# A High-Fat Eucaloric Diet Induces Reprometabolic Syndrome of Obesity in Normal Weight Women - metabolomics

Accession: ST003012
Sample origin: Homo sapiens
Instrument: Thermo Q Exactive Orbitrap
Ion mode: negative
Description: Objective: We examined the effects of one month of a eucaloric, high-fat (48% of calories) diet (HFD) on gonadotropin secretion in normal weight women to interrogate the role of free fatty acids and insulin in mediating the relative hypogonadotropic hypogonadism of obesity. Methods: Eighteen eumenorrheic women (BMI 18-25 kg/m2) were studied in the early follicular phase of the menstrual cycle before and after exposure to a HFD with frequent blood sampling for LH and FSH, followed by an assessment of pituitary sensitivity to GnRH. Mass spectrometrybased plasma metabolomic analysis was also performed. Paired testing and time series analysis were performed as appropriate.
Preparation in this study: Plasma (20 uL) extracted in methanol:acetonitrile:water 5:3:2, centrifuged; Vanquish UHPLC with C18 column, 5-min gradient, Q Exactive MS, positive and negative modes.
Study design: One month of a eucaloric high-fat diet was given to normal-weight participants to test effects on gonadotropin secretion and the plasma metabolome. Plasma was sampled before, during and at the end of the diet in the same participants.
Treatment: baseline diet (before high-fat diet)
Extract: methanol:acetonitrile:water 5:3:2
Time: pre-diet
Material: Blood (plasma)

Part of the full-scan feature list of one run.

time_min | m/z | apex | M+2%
4.47 | 142.989 | 1.2e4 | -
4.47 | 92.013 | 1.1e4 | -
4.48 | 141.055 | 1.2e4 | -
4.49 | 172.965 | 1.3e4 | -
4.49 | 198.905 | 1.3e4 | -
4.49 | 203.067 | 1.3e4 | -
4.51 | 83.026 | 2.5e4 | -
4.51 | 178.941 | 2.5e4 | -
4.51 | 115.002 | 1.9e4 | -
4.51 | 183.077 | 1.5e4 | -
4.51 | 172.964 | 1.5e4 | -
4.51 | 150.946 | 1.5e4 | -
4.51 | 155.056 | 1.4e4 | -
4.51 | 116.961 | 1.4e4 | -
4.51 | 176.075 | 1.4e4 | -
4.51 | 253.866 | 1.4e4 | -
4.51 | 199.170 | 1.4e4 | -
4.51 | 197.067 | 1.3e4 | -
4.51 | 88.039 | 1.3e4 | -
4.51 | 129.066 | 1.2e4 | -
4.51 | 151.025 | 1.0e4 | -
4.52 | 272.861 | 1.9e4 | -
4.52 | 241.870 | 1.5e4 | -
4.52 | 214.859 | 1.4e4 | -
4.52 | 207.052 | 1.4e4 | -
4.52 | 112.026 | 1.3e4 | -
4.52 | 311.014 | 1.3e4 | -
4.52 | 188.057 | 1.2e4 | -
4.52 | 200.067 | 1.2e4 | -
4.52 | 250.867 | 1.1e4 | -
4.52 | 311.902 | 1.1e4 | -
4.54 | 198.901 | 1.3e4 | -
4.54 | 172.965 | 1.3e4 | -
4.55 | 145.086 | 1.1e4 | -
4.56 | 184.036 | 1.1e4 | -
4.57 | 192.041 | 1.0e4 | -
4.58 | 185.056 | 1.2e4 | -
4.59 | 93.044 | 1.0e4 | -
4.60 | 151.014 | 1.3e4 | -
4.61 | 116.961 | 1.6e4 | -
4.61 | 210.900 | 1.3e4 | -
4.61 | 187.097 | 1.2e4 | -
4.61 | 172.964 | 1.2e4 | -
4.61 | 117.931 | 1.2e4 | -
4.61 | 233.978 | 1.2e4 | -
4.62 | 118.926 | 2.0e5 | -
4.62 | 117.020 | 1.2e4 | -
4.62 | 129.066 | 1.1e4 | -
4.62 | 183.040 | 1.1e4 | -
4.62 | 307.908 | 1.1e4 | -
4.63 | 334.798 | 1.3e4 | -
4.63 | 207.052 | 1.1e4 | -
4.64 | 124.998 | 1.1e4 | -
4.67 | 278.930 | 1.1e4 | -
4.68 | 109.014 | 1.3e4 | -
4.68 | 199.919 | 1.1e4 | -
4.68 | 172.965 | 1.4e4 | -
4.68 | 208.940 | 1.2e4 | -
4.68 | 93.044 | 1.2e4 | -
4.68 | 256.919 | 1.1e4 | -
4.69 | 158.045 | 1.0e4 | -
4.73 | 149.936 | 1.1e4 | -
4.73 | 111.044 | 1.1e4 | -
4.73 | 136.039 | 1.0e4 | -
4.75 | 142.989 | 1.2e4 | -
4.76 | 187.097 | 1.0e4 | -
4.78 | 197.067 | 1.1e4 | -
4.81 | 118.003 | 1.1e4 | -
4.81 | 147.040 | 1.1e4 | -
4.81 | 307.908 | 1.3e4 | -
4.82 | 80.000 | 1.6e4 | -
4.82 | 88.039 | 1.2e4 | -
4.82 | 151.014 | 1.1e4 | -
4.82 | 184.036 | 1.1e4 | -
4.83 | 332.884 | 1.1e4 | -
4.83 | 311.902 | 1.0e4 | -
4.85 | 118.926 | 2.0e5 | -
4.85 | 274.897 | 1.2e4 | -
4.86 | 196.072 | 1.1e4 | -
4.87 | 142.014 | 1.5e4 | -
4.87 | 218.950 | 1.3e4 | -
4.87 | 242.942 | 1.3e4 | -
4.87 | 195.939 | 1.3e4 | -
4.87 | 370.869 | 1.2e4 | -
4.87 | 340.796 | 1.1e4 | -
4.90 | 169.086 | 1.1e4 | -
4.90 | 115.002 | 1.5e4 | -
4.91 | 118.003 | 1.3e4 | -
4.93 | 118.926 | 1.8e5 | -
